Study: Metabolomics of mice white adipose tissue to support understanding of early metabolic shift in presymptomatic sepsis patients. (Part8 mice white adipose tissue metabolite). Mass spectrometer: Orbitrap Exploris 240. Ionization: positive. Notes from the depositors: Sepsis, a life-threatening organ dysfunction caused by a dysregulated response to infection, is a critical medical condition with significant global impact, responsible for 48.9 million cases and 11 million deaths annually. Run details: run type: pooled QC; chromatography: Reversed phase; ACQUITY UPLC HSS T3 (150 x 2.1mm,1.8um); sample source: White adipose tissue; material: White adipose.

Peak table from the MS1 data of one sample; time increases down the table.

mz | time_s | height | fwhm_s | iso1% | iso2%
332.331 | 519 | 1.3e5 | 3 | - | -
300.202 | 519 | 1.0e5 | 29 | - | -
189.112 | 520 | 7.7e5 | 3 | - | -
267.157 | 520 | 7.4e5 | 3 | - | -
87.044 | 520 | 5.7e5 | 4 | - | -
129.055 | 520 | 5.5e5 | 3 | - | -
101.060 | 520 | 3.4e5 | 5 | - | -
337.246 | 520 | 1.4e5 | 6 | - | -
415.211 | 520 | 7.5e4 | 10 | - | -
316.321 | 521 | 2.1e5 | 3 | - | -
323.222 | 521 | 1.3e5 | 3 | - | -
233.190 | 521 | 1.2e5 | 9 | - | -
704.010 | 521 | 1.0e5 | 17 | - | -
217.068 | 521 | 1.0e5 | 27 | - | -
200.128 | 521 | 9.3e4 | 23 | - | -
565.354 | 521 | 9.0e4 | 7 | - | -
134.959 | 521 | 8.3e4 | 24 | - | -
332.279 | 522 | 5.0e5 | 3 | - | -
297.242 | 522 | 5.0e5 | 4 | - | -
279.232 | 522 | 4.8e5 | 4 | - | -
382.295 | 522 | 4.5e5 | 3 | - | -
337.235 | 522 | 3.8e5 | 3 | - | -
315.253 | 522 | 3.7e5 | 4 | - | -
353.266 | 522 | 2.9e5 | 59 | - | -
685.436 | 522 | 1.3e5 | 43 | - | -
98.096 | 522 | 9.6e4 | 22 | - | -
113.096 | 522 | 8.0e4 | 11 | - | -
183.138 | 522 | 7.7e4 | 15 | - | -
125.032 | 522 | 7.7e4 | 5 | - | -
297.279 | 522 | 7.5e4 | 4 | - | -
187.133 | 522 | 7.2e4 | 15 | - | -
315.264 | 523 | 8.5e5 | 4 | 19 | -
181.159 | 523 | 2.0e5 | 5 | - | -
163.148 | 523 | 1.3e5 | 11 | - | -
288.922 | 523 | 1.0e5 | 26 | - | -
512.795 | 523 | 7.0e4 | 11 | - | -
298.207 | 523 | 9.8e4 | 19 | - | -
221.190 | 524 | 1.7e5 | 6 | - | -
444.807 | 524 | 1.1e5 | 24 | - | -
564.359 | 524 | 7.0e4 | 4 | - | -
682.290 | 525 | 5.1e5 | 57 | - | -
288.253 | 525 | 4.0e5 | 4 | - | -
186.185 | 525 | 2.1e5 | 4 | - | -
425.775 | 525 | 1.5e5 | 9 | - | -
485.811 | 525 | 1.5e5 | 52 | - | -
99.044 | 525 | 8.8e4 | 18 | - | -
244.191 | 525 | 7.4e4 | 9 | - | -
285.298 | 525 | 6.9e4 | 4 | - | -
219.174 | 525 | 4.3e5 | 5 | - | -
322.952 | 525 | 1.0e5 | 41 | - | -
543.340 | 525 | 9.3e4 | 21 | - | -
139.112 | 525 | 7.8e4 | 9 | - | -
212.201 | 526 | 4.7e5 | 4 | - | -
98.984 | 526 | 4.1e5 | 3 | - | -
279.204 | 526 | 3.7e5 | 3 | - | -
177.127 | 526 | 3.4e5 | 7 | - | -
163.075 | 526 | 3.2e5 | 3 | - | -
211.109 | 526 | 2.9e5 | 6 | - | -
193.122 | 526 | 1.8e5 | 3 | - | -
332.292 | 526 | 1.5e5 | 5 | - | -
252.997 | 526 | 1.0e5 | 23 | - | -
282.279 | 526 | 8.2e4 | 14 | - | -
660.308 | 527 | 2.9e5 | 47 | - | -
678.337 | 527 | 1.6e5 | 8 | - | -
258.279 | 527 | 1.2e5 | 3 | - | -
474.354 | 528 | 3.3e5 | 5 | - | -
603.213 | 528 | 1.8e5 | 4 | - | -
868.657 | 529 | 7.5e5 | 3 | 65 | -
646.436 | 529 | 6.6e5 | 3 | - | -
878.545 | 529 | 5.0e5 | 3 | - | -
457.358 | 529 | 4.9e5 | 5 | - | -
497.272 | 529 | 4.6e5 | 3 | - | -
499.264 | 529 | 3.7e5 | 4 | - | -
891.043 | 529 | 3.2e5 | 3 | - | -
509.389 | 529 | 2.9e5 | 3 | - | -
341.278 | 529 | 2.8e5 | 3 | - | -
203.086 | 529 | 8.2e5 | 5 | - | -
657.427 | 529 | 8.0e5 | 3 | 71 | -
581.232 | 529 | 7.6e5 | 5 | - | -
412.336 | 529 | 7.1e5 | 3 | - | -
513.245 | 529 | 6.5e5 | 3 | - | -
316.321 | 529 | 5.9e5 | 3 | - | -
394.303 | 529 | 5.9e5 | 3 | - | -
107.588 | 529 | 5.6e5 | 4 | - | -
94.292 | 529 | 5.2e5 | 3 | - | -
431.319 | 529 | 5.1e5 | 3 | - | -
846.609 | 529 | 5.0e5 | 3 | - | -
613.170 | 529 | 4.9e5 | 5 | - | -
901.534 | 529 | 4.8e5 | 3 | - | -
427.328 | 529 | 3.9e5 | 4 | - | -
840.645 | 529 | 3.4e5 | 3 | - | -
635.152 | 529 | 2.9e5 | 5 | - | -
269.211 | 529 | 2.9e5 | 5 | - | -
107.585 | 529 | 2.7e5 | 4 | - | -
516.268 | 529 | 2.3e5 | 3 | - | -
530.283 | 529 | 1.9e5 | 3 | - | -
548.452 | 529 | 1.7e5 | 6 | - | -
191.143 | 529 | 1.4e5 | 9 | - | -
267.172 | 530 | 6.6e5 | 3 | - | -
503.290 | 530 | 4.5e5 | 5 | - | -
